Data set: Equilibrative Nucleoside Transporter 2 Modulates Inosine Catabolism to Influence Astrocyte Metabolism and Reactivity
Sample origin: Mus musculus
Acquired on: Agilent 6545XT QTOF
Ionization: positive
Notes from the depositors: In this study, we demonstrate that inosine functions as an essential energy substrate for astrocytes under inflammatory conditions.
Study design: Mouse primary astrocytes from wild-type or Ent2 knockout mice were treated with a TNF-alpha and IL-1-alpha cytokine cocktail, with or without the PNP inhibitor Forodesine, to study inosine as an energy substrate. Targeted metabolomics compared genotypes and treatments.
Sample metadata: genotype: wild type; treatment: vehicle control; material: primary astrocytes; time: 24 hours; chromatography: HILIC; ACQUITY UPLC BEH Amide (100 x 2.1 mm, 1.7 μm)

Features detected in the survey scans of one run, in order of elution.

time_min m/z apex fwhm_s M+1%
13.71 437.301 2.4e2 3 -
13.72 136.062 3.3e2 5 -
13.73 393.286 4.4e2 33 -
13.73 198.196 3.9e2 13 -
13.73 180.102 3.2e2 4 -
13.76 184.180 3.8e2 52 -
13.76 265.002 2.9e2 3 -
13.77 96.080 3.4e2 21 -
13.79 82.065 3.9e2 20 -
13.82 170.118 3.2e2 5 -
13.84 138.127 2.7e2 4 -
13.85 181.124 3.2e2 4 -
13.86 449.358 3.2e2 11 -
13.87 109.065 4.6e2 4 -
13.87 112.076 4.5e2 15 -
13.87 100.083 2.8e2 11 -
13.88 81.913 3.6e2 5 -
13.88 372.830 3.0e2 7 -
13.88 93.070 2.8e2 5 -
13.88 124.076 6.2e2 10 -
13.88 153.091 3.3e2 12 -
13.88 155.070 3.1e2 16 -
13.88 103.124 2.7e2 4 -
13.90 162.899 3.5e2 9 -
13.92 77.038 4.2e2 14 -
13.92 463.316 2.7e2 4 -
13.93 152.107 2.8e2 4 -
13.94 79.054 4.0e2 7 -
13.94 180.101 3.0e2 5 -
13.95 82.914 3.1e2 20 -
13.97 183.101 3.3e2 8 -
13.97 176.875 3.2e2 9 -
13.97 119.087 2.8e2 8 -
13.98 88.112 4.7e2 6 -
13.98 127.074 3.7e2 7 -
13.98 102.128 3.1e2 3 -
13.99 115.076 3.8e2 3 -
13.99 195.138 3.6e2 23 -
14.00 82.065 3.7e2 9 -
14.01 96.080 4.0e2 7 -
14.07 183.102 2.7e2 4 -
14.07 181.124 2.4e2 3 -
14.08 97.065 6.0e2 16 -
14.08 73.084 3.4e2 7 -
14.09 75.092 3.4e2 7 -
14.09 170.128 3.3e2 3 -
14.10 217.103 4.3e2 8 -
14.11 174.160 3.4e2 5 -
14.13 110.096 4.8e2 45 -
14.13 74.096 1.1e3 30 -
14.13 113.060 2.6e2 5 -
14.14 356.856 3.7e2 14 -
14.15 99.044 3.5e2 15 -
14.17 73.084 3.1e2 7 -
14.18 110.096 4.5e2 8 -
14.21 123.091 3.9e2 4 -
14.22 96.080 3.0e2 3 -
14.23 94.065 4.0e2 22 -
14.23 149.024 4.0e2 11 -
14.25 77.038 3.5e2 9 -
14.25 113.060 3.2e2 13 -
14.25 82.065 2.8e2 7 -
14.27 82.914 3.2e2 11 -
14.28 142.122 3.5e2 9 -
14.28 95.060 2.6e2 3 -
14.31 162.899 3.9e2 30 -
14.31 483.415 3.2e2 16 -
14.31 78.956 2.6e2 5 -
14.32 146.926 4.0e2 68 -
14.33 169.086 2.3e2 3 -
14.33 139.075 2.8e2 6 -
14.36 485.430 3.9e2 42 -
14.36 110.096 3.1e2 3 -
14.38 421.328 2.9e2 6 -
14.40 149.024 3.6e2 9 -
14.40 184.920 2.9e2 11 -
14.40 195.138 2.7e2 11 -
14.42 217.104 4.0e2 17 -
14.42 78.956 3.2e2 2 -
14.43 140.003 2.3e2 6 -
14.43 81.913 4.1e2 19 -
14.44 97.065 4.0e2 5 -
14.45 99.044 3.2e2 7 -
14.47 393.285 2.8e2 8 -
14.48 124.076 5.0e2 15 -
14.49 118.122 2.9e2 6 -
14.51 483.415 2.9e2 4 -
14.51 153.091 2.7e2 4 -
14.52 156.139 2.9e2 3 -
14.53 139.075 4.0e2 5 -
14.53 91.054 2.9e2 3 -
14.56 169.085 2.5e2 2 -
14.59 78.956 3.5e2 13 -
14.62 393.286 3.3e2 16 -
14.62 79.054 2.8e2 6 -
14.63 425.362 2.7e2 3 -
14.64 97.065 6.6e2 8 -
14.68 82.914 3.6e2 17 -
14.69 112.076 2.9e2 2 -
14.70 195.123 4.5e2 8 -
14.71 119.087 3.0e2 10 -
14.72 121.101 3.6e2 18 -
14.72 485.430 2.8e2 14 -
14.73 169.133 2.5e2 6 -
14.74 139.075 3.7e2 17 -
14.74 115.076 2.5e2 7 -
14.75 143.018 3.3e2 5 -
14.75 101.060 2.8e2 9 -
14.75 95.060 2.7e2 3 -
14.76 123.055 3.2e2 5 -
14.76 153.092 2.7e2 7 -
14.77 117.110 4.3e2 24 -
14.78 176.875 4.3e2 104 -
14.78 241.002 3.5e2 30 -
14.78 425.362 2.5e2 5 -
14.79 113.060 3.5e2 15 -
14.79 142.122 2.8e2 4 -
14.80 97.065 6.2e2 15 -
14.80 169.086 3.3e2 13 -
14.81 77.039 4.0e2 3 -
14.82 78.956 3.4e2 5 -
14.82 139.051 2.4e2 4 -
14.83 81.913 3.3e2 8 -
14.84 109.101 3.8e2 6 -
14.84 82.065 3.5e2 22 -
14.86 96.080 3.7e2 12 -
14.86 157.975 3.0e2 17 -
14.88 94.065 3.7e2 8 -
14.89 121.101 3.9e2 24 -
14.90 391.284 3.2e2 18 -
14.90 388.803 2.6e2 5 -
14.91 184.920 3.2e2 4 -
14.91 195.138 3.1e2 4 -
14.92 95.060 3.4e2 6 -
14.92 142.122 2.8e2 9 -
14.97 81.913 2.9e2 5 -
14.99 393.285 3.1e2 2 -
15.00 162.899 3.8e2 33 -
15.00 79.054 3.5e2 6 -
15.00 125.025 3.2e2 8 -
15.01 119.087 3.5e2 8 -
15.01 142.035 2.8e2 4 -
15.02 143.018 4.5e2 8 -
15.03 118.122 4.0e2 39 -
15.04 152.070 5.0e2 24 -
15.04 139.075 3.7e2 14 -
15.06 113.060 3.8e2 8 -
15.06 82.914 3.6e2 24 -
15.06 78.956 3.0e2 2 -
15.07 101.060 3.1e2 11 -
15.08 169.134 3.5e2 6 -
15.12 104.071 3.2e2 4 -
15.12 77.038 2.8e2 6 -
15.13 101.008 3.4e2 7 -
15.15 112.077 3.2e2 5 -
15.16 195.123 4.7e2 23 -
15.16 184.920 2.8e2 11 -
15.17 97.065 5.0e2 7 -
15.17 183.102 3.0e2 9 -
15.18 100.076 4.0e2 4 -
15.19 124.076 6.4e2 35 -
15.21 123.092 3.5e2 7 -
15.21 157.975 3.0e2 8 -
15.21 143.018 2.7e2 4 -
15.22 93.070 4.0e2 20 -
15.22 391.284 3.0e2 7 -
15.23 113.060 3.4e2 6 -
15.25 142.035 3.3e2 6 -
15.26 425.362 2.4e2 8 -
15.27 119.087 3.9e2 12 -
15.27 241.002 3.8e2 23 -
15.28 125.026 3.1e2 6 -
15.28 139.051 3.1e2 4 -
15.31 393.285 3.4e2 19 -
15.31 485.429 2.9e2 15 -
15.34 142.035 3.3e2 6 -
15.36 391.284 3.0e2 6 -
15.37 180.978 3.4e2 20 -
15.38 124.076 5.9e2 6 -
15.38 123.092 2.8e2 5 -
15.40 77.038 3.9e2 10 -
15.40 91.054 3.5e2 25 -
15.42 96.080 3.2e2 9 -
15.42 195.137 2.5e2 5 -
15.43 104.071 3.9e2 15 -
15.44 139.075 3.7e2 14 -
15.44 157.975 3.1e2 7 -
15.45 101.008 2.8e2 8 -
15.46 82.065 4.1e2 16 -
15.46 153.091 2.4e2 3 -
15.47 217.104 4.5e2 68 -
15.47 112.076 3.9e2 17 -
15.47 79.054 2.6e2 6 -
15.47 139.051 2.5e2 8 -
15.48 97.065 5.7e2 10 -
15.48 142.035 3.8e2 19 -
15.49 153.138 4.7e2 39 -
15.50 113.060 3.6e2 4 -
15.51 391.284 3.3e2 9 -
15.51 169.086 2.8e2 3 -
